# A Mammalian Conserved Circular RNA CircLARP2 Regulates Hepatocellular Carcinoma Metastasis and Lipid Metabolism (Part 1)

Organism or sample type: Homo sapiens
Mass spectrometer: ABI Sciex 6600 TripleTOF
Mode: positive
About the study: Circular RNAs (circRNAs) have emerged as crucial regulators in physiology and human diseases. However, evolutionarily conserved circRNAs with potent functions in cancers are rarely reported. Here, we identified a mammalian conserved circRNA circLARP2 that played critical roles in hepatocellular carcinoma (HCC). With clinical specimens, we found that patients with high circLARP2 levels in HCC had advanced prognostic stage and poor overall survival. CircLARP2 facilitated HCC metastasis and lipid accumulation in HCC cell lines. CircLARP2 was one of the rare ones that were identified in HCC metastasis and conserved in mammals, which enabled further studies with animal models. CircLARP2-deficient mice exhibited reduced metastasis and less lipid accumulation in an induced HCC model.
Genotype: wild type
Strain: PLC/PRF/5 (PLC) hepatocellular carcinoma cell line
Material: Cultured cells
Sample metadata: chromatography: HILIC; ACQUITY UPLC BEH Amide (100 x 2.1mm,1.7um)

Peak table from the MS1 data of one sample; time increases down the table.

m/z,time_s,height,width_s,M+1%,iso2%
802.491,527,1.9e6,9,-,-
1547.082,527,1.8e6,4,-,-
589.518,527,8.4e6,9,53,-
890.573,528,3.2e6,6,-,-
895.528,528,3.1e6,6,-,-
613.518,529,2.3e7,7,40,10
904.589,529,4.1e6,13,-,-
629.540,529,3.0e6,13,-,-
932.620,530,2.3e6,10,-,-
918.603,530,2.0e6,6,-,-
712.525,531,1.1e7,8,46,-
584.560,531,8.2e6,7,33,-
1047.695,531,7.5e6,4,49,-
882.599,531,5.1e6,13,47,-
816.646,531,3.5e6,9,50,-
873.546,531,3.3e6,7,57,-
909.544,531,3.1e6,12,-,-
850.594,531,2.6e6,5,66,-
627.533,532,2.5e7,14,39,-
1065.702,532,2.0e7,7,65,25
834.585,532,1.6e7,10,49,-
689.529,532,6.8e6,18,-,-
526.518,532,6.3e6,6,34,-
790.532,532,5.1e6,7,45,-
1110.761,532,5.1e6,7,61,33
1384.828,532,5.1e6,7,72,37
1103.658,532,4.5e6,6,64,-
1406.811,532,3.4e6,6,70,35
750.505,532,2.7e6,7,-,-
905.592,532,2.4e6,14,-,-
820.606,532,1.9e6,6,-,-
1082.729,532,1.8e6,6,88,-
714.505,532,2.3e7,8,41,14
639.533,532,8.0e6,8,41,-
573.487,532,7.7e6,9,-,-
805.554,532,6.2e6,14,-,-
313.273,532,5.5e6,16,-,-
1500.097,532,4.1e6,12,96,-
786.527,532,3.6e6,10,-,-
736.487,532,2.5e6,7,-,-
